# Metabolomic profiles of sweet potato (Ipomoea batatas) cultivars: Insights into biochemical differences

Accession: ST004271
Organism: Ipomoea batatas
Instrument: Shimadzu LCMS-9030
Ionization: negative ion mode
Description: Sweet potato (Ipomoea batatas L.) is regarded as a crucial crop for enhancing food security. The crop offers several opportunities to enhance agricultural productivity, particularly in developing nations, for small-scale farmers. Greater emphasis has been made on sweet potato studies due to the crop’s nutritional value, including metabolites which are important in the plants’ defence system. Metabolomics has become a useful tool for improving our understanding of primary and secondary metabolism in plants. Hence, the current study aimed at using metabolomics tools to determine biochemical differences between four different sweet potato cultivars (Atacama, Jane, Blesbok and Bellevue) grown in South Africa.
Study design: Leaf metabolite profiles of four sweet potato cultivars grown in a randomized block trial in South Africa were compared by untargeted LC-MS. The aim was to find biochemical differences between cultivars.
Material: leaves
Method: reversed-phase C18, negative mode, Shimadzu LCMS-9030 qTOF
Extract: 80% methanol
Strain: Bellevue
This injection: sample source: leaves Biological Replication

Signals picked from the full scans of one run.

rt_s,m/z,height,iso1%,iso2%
385,702.2877,9.2e2,-,-
386,805.1703,1.5e3,63,-
386,721.6361,1.0e3,-,-
386,627.2127,1.3e3,56,-
386,591.2595,1.0e3,-,-
386,721.7344,8.9e2,-,-
386,721.9824,2.0e3,-,-
386,722.7972,2.4e3,-,-
386,529.2937,2.2e3,-,-
386,723.7413,1.1e3,-,-
386,722.0168,1.1e3,-,-
387,577.2563,1.5e3,-,-
387,675.5119,1.4e3,-,-
387,559.4277,8.3e2,-,-
387,337.1434,2.2e3,33,51
387,721.6554,1.5e3,-,-
387,725.2043,9.4e2,-,-
387,722.1256,1.0e3,-,-
388,722.5075,2.5e3,-,-
388,405.2766,2.3e3,28,-
388,301.1662,1.7e3,31,-
388,723.1606,1.5e3,-,-
388,784.2333,2.5e3,-,-
388,559.5621,1.9e3,-,-
388,722.6621,9.0e2,-,-
388,561.0394,1.8e3,-,-
388,596.2851,1.5e3,-,-
388,560.0226,8.7e2,-,-
388,685.2895,3.0e3,47,-
388,549.4198,1.6e3,-,-
388,561.7276,8.8e2,-,-
388,561.5183,1.9e3,-,-
388,785.2314,1.8e3,-,-
388,561.6250,8.6e2,-,-
389,560.9784,3.3e3,-,-
389,560.1953,3.2e3,-,-
389,559.7435,2.0e3,-,-
389,550.3984,1.4e3,-,-
389,561.0696,2.6e3,-,-
389,560.2250,2.4e3,-,-
389,277.1498,1.7e3,-,-
389,561.2582,1.5e3,-,-
389,560.3989,1.1e3,-,-
390,560.2787,3.6e3,58,-
390,559.8772,3.3e3,-,-
390,549.4358,3.3e3,-,-
390,559.7811,3.1e3,125,-
390,560.2469,3.1e3,-,-
390,559.5288,3.1e3,-,-
390,561.0359,2.9e3,-,-
390,553.2886,2.5e3,-,-
390,560.8096,2.5e3,73,-
390,550.4084,2.1e3,-,-
390,560.1393,2.0e3,-,-
390,561.4059,1.8e3,-,-
390,562.0683,1.7e3,-,-
390,551.4349,1.2e3,-,-
390,562.9842,1.0e3,89,-
390,550.7150,9.1e2,-,-
390,661.2406,8.6e2,-,-
390,604.3418,8.5e2,-,-
390,559.9296,3.6e3,-,-
390,560.0578,2.8e3,-,-
390,560.6423,2.4e3,-,-
390,560.6934,2.1e3,-,-
390,562.4627,1.6e3,-,-
390,616.2377,9.5e2,-,-
390,612.2298,9.2e2,-,-
390,561.1071,2.2e3,-,-
390,722.4897,1.3e3,-,-
390,561.9764,2.9e3,-,-
390,560.7229,2.7e3,-,-
390,549.5254,1.0e3,-,-
390,117.9278,9.2e2,-,-
390,562.2761,8.8e2,-,-
391,560.8704,3.3e3,36,-
391,561.0058,3.0e3,-,-
391,560.5570,2.5e3,-,-
391,561.4832,2.4e3,-,-
391,277.1570,1.8e3,-,-
391,779.4658,1.7e3,-,-
391,562.4998,1.2e3,-,-
391,561.8135,1.1e3,-,-
391,561.4281,2.8e3,-,-
391,721.5085,2.1e3,-,-
391,604.3460,1.2e3,-,-
391,560.5875,2.5e3,-,-
391,559.7249,2.4e3,-,-
391,551.4068,1.7e3,-,-
391,513.4288,9.7e2,-,-
391,554.2898,9.2e2,-,-
392,723.5272,1.7e3,-,-
392,561.5827,1.7e3,-,-
392,559.1842,8.9e2,-,-
392,559.6634,2.4e3,-,-
392,561.8951,2.2e3,-,-
392,562.5397,1.5e3,-,-
392,739.2259,1.4e3,42,-
392,723.5476,2.3e3,-,-
392,559.7433,1.6e3,-,-
